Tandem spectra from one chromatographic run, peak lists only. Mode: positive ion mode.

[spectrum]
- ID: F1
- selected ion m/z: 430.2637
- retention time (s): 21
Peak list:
(87.0457,10%);(89.0611,34%);(103.0401,23%);(133.0859,35%);(177.1105,23%);
(221.1385,11%);(370.1050,19%);(413.2372,23%);(421.7517,100%);(430.2675,98%)

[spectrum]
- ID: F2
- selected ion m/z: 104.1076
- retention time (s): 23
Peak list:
(58.0692,37%);(59.0781,3%);(60.0847,47%);(104.1091,100%)

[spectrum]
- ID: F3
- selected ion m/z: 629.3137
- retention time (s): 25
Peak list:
(136.9400,7%);(138.9373,2%);(234.9180,11%);(236.9163,7%);(332.8952,9%);
(334.8936,11%);(430.8718,2%);(432.8701,4%);(530.8448,10%);(629.3163,100%)

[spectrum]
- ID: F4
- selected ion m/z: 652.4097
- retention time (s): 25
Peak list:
(133.0888,14%);(136.9389,12%);(234.9160,14%);(332.9001,9%);(508.7996,11%);
(602.2364,9%);(629.3288,25%);(635.3618,10%);(635.3793,13%);(652.4026,100%)

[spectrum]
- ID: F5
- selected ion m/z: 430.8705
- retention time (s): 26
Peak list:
(136.9403,100%);(234.9172,94%);(332.8945,57%);(430.8716,9%)

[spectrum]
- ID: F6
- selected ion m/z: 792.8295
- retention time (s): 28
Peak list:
(316.9191,61%);(332.8950,64%);(498.8890,37%);(596.8370,42%);(596.8727,50%);
(596.9681,38%);(612.8495,39%);(650.8132,37%);(694.8169,43%);(792.8217,100%)

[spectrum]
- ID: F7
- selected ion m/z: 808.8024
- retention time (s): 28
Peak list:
(234.9165,57%);(332.8938,100%);(334.8897,42%);(514.8774,73%);(530.8469,44%);
(612.8216,46%);(612.8478,68%);(626.8160,45%);(628.8218,58%);(710.8095,52%)

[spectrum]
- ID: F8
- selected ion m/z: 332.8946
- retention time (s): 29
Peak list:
(136.9406,100%);(234.9180,68%);(272.9465,5%);(332.8954,12%)

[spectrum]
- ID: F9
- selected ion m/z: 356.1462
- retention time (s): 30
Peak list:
(147.0564,7%);(194.1709,8%);(215.0779,6%);(274.1631,7%);(303.1406,12%);
(314.1722,10%);(315.0990,10%);(321.1460,23%);(338.0990,10%);(356.1496,100%)

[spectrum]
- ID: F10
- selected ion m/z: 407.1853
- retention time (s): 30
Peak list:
(136.9352,3%);(136.9409,4%);(176.8740,3%);(196.0407,5%);(213.0770,4%);
(309.1642,2%);(324.0932,3%);(329.1073,3%);(362.9427,3%);(407.1796,100%)

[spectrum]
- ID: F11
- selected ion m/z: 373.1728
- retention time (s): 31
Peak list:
(179.1559,1%);(241.0795,2%);(265.1928,2%);(285.1029,1%);(313.0519,2%);
(313.1106,2%);(313.1655,1%);(331.1563,2%);(355.1652,4%);(373.1733,100%)

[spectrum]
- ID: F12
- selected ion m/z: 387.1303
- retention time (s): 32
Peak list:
(105.0711,100%);(119.0496,4%);(121.0652,13%);(267.1235,5%);(387.1351,19%)

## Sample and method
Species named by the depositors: Homo sapiens/Rattus norvegicus
Study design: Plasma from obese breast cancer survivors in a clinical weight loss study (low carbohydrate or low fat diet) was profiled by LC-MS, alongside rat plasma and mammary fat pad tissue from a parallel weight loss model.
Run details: method: QTOF positive mode
Data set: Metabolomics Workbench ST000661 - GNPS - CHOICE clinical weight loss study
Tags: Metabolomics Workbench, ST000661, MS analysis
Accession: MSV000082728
